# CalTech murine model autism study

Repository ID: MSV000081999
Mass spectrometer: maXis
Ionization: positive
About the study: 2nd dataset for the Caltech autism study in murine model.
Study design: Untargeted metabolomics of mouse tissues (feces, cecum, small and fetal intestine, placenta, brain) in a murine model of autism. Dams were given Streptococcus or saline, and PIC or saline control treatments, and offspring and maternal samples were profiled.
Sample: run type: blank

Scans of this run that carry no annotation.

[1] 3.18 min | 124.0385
{80.0488 Th / 4; 91.0257 Th / 3; 107.0719 Th / 6; 113.9641 Th / 3; 119.0089 Th / 3; 124.0376 Th / 100}

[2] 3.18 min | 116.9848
{75.0281 Th / 18; 98.9739 Th / 100; 116.9852 Th / 37}

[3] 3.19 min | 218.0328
{98.9744 Th / 19; 99.0784 Th / 11; 111.0697 Th / 13; 116.1015 Th / 8; 116.9864 Th / 36; 120.0848 Th / 8; 135.0012 Th / 10; 137.1283 Th / 11; 140.0016 Th / 18; 140.0710 Th / 8; 141.0595 Th / 6; 143.0077 Th / 6; 154.0959 Th / 8; 158.0128 Th / 10; 158.9951 Th / 34; 165.0838 Th / 10; 177.0094 Th / 42; 183.0552 Th / 11; 183.1693 Th / 8; 193.9801 Th / 7; 194.9369 Th / 9; 195.0170 Th / 100; 196.9699 Th / 8; 198.0775 Th / 7; 201.1378 Th / 8; 206.8560 Th / 8; 208.0147 Th / 10; 212.0090 Th / 10}

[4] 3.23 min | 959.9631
{266.9276 Th / 9; 317.0856 Th / 9; 357.9116 Th / 9; 375.9177 Th / 11; 486.9643 Th / 7; 489.9292 Th / 7; 534.8279 Th / 9; 584.9656 Th / 7; 644.7402 Th / 9; 648.6714 Th / 8; 692.2975 Th / 7; 706.2560 Th / 8; 721.7271 Th / 9; 744.9795 Th / 8; 805.9709 Th / 9; 835.8626 Th / 9; 844.6008 Th / 7; 849.7432 Th / 11; 860.6986 Th / 9; 907.8842 Th / 8; 921.9788 Th / 6; 922.0266 Th / 11; 942.0798 Th / 7; 943.9214 Th / 10; 953.6556 Th / 6; 955.9713 Th / 8; 957.9852 Th / 81; 959.9700 Th / 100}

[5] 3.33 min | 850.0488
{80.9457 Th / 5; 144.0308 Th / 5; 162.9612 Th / 6; 185.9479 Th / 7; 246.9190 Th / 6; 315.9382 Th / 6; 359.9474 Th / 8; 382.0279 Th / 6; 389.9937 Th / 8; 510.8858 Th / 6; 512.8018 Th / 6; 533.1364 Th / 11; 534.7489 Th / 7; 543.9877 Th / 7; 563.9741 Th / 14; 588.9089 Th / 5; 594.8533 Th / 6; 605.7927 Th / 6; 673.2947 Th / 5; 675.9771 Th / 10; 696.7841 Th / 6; 707.2385 Th / 6; 712.5775 Th / 5; 797.5600 Th / 6; 802.7491 Th / 5; 807.9982 Th / 100; 809.0039 Th / 25; 850.0441 Th / 43}

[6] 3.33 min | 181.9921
{97.9640 Th / 10; 98.9762 Th / 24; 108.9503 Th / 8; 115.9798 Th / 9; 116.9864 Th / 45; 118.9922 Th / 16; 136.0916 Th / 10; 140.0008 Th / 17; 140.9671 Th / 16; 141.9705 Th / 10; 149.0362 Th / 9; 157.9750 Th / 23; 158.0121 Th / 13; 158.9779 Th / 100; 159.9675 Th / 51; 160.9568 Th / 12; 162.1305 Th / 5; 162.9936 Th / 9; 163.0139 Th / 9; 165.1034 Th / 15; 171.0776 Th / 9; 176.0202 Th / 9; 179.9384 Th / 6; 181.9949 Th / 40}

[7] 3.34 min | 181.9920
{83.0862 Th / 8; 97.9669 Th / 12; 98.9576 Th / 15; 98.9744 Th / 36; 112.9621 Th / 8; 115.9773 Th / 21; 116.9685 Th / 14; 116.9862 Th / 24; 130.0748 Th / 11; 134.0324 Th / 14; 134.9938 Th / 15; 140.0024 Th / 60; 141.9589 Th / 10; 153.0069 Th / 8; 156.1377 Th / 7; 157.9740 Th / 12; 158.0114 Th / 51; 158.9757 Th / 100; 159.9701 Th / 30; 160.0726 Th / 7; 162.9862 Th / 10; 163.0188 Th / 21; 163.9839 Th / 14; 165.0878 Th / 10; 171.0926 Th / 7; 176.0243 Th / 32; 176.9857 Th / 8; 181.9947 Th / 32}

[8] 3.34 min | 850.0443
{136.0671 Th / 3; 175.9863 Th / 3; 209.1139 Th / 3; 235.1389 Th / 4; 243.9419 Th / 5; 317.8969 Th / 3; 348.9509 Th / 3; 389.9865 Th / 3; 431.9419 Th / 3; 443.0452 Th / 4; 461.9852 Th / 4; 471.9747 Th / 4; 481.0589 Th / 3; 532.8766 Th / 3; 543.9608 Th / 9; 564.7999 Th / 4; 568.3940 Th / 5; 635.9473 Th / 3; 655.9706 Th / 5; 666.8750 Th / 4; 675.9788 Th / 13; 688.9520 Th / 5; 693.9966 Th / 4; 787.9602 Th / 4; 807.9995 Th / 100; 809.0029 Th / 24; 815.1072 Th / 3; 850.0503 Th / 39}

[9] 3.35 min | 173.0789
{91.0250 Th / 8; 109.0999 Th / 7; 111.9878 Th / 7; 122.0101 Th / 4; 127.0273 Th / 6; 130.0078 Th / 3; 130.9652 Th / 6; 132.0028 Th / 6; 132.9544 Th / 9; 137.0999 Th / 6; 139.0149 Th / 9; 139.0646 Th / 7; 140.0335 Th / 7; 149.9387 Th / 4; 150.0051 Th / 5; 150.9664 Th / 12; 154.1283 Th / 6; 154.9648 Th / 5; 155.1072 Th / 17; 155.9742 Th / 13; 156.0694 Th / 4; 157.0396 Th / 5; 159.0278 Th / 6; 167.0117 Th / 8; 167.9715 Th / 7; 168.9705 Th / 6; 173.0777 Th / 100}

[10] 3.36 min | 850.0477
{173.9881 Th / 4; 219.1071 Th / 4; 244.9217 Th / 4; 312.0441 Th / 4; 466.9485 Th / 5; 500.8108 Th / 4; 543.9586 Th / 5; 556.8864 Th / 4; 561.9759 Th / 5; 564.9328 Th / 5; 584.2391 Th / 5; 611.0473 Th / 7; 650.8671 Th / 6; 675.9871 Th / 19; 676.9914 Th / 4; 696.0071 Th / 6; 708.9308 Th / 4; 716.6672 Th / 4; 740.7839 Th / 6; 748.2390 Th / 4; 752.3043 Th / 4; 778.7338 Th / 4; 807.9984 Th / 100; 808.8445 Th / 9; 809.0089 Th / 30; 809.9903 Th / 4; 845.9648 Th / 5; 850.0403 Th / 29}

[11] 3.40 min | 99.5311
{88.0226 Th / 28; 90.9524 Th / 37; 96.0091 Th / 26; 97.0102 Th / 100; 97.0282 Th / 33}

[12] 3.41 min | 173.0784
{88.0132 Th / 6; 97.0626 Th / 8; 106.9894 Th / 7; 113.0585 Th / 4; 114.0882 Th / 7; 121.0019 Th / 8; 127.0690 Th / 6; 128.0746 Th / 6; 128.1460 Th / 11; 130.9632 Th / 7; 130.9909 Th / 9; 131.0629 Th / 7; 131.9292 Th / 8; 132.9588 Th / 33; 137.0900 Th / 8; 139.0203 Th / 7; 149.0337 Th / 8; 150.0179 Th / 6; 150.9451 Th / 13; 150.9716 Th / 8; 151.0555 Th / 7; 154.0887 Th / 7; 155.1099 Th / 7; 155.9733 Th / 28; 158.0807 Th / 8; 167.0140 Th / 5; 167.9711 Th / 7; 173.0796 Th / 100}
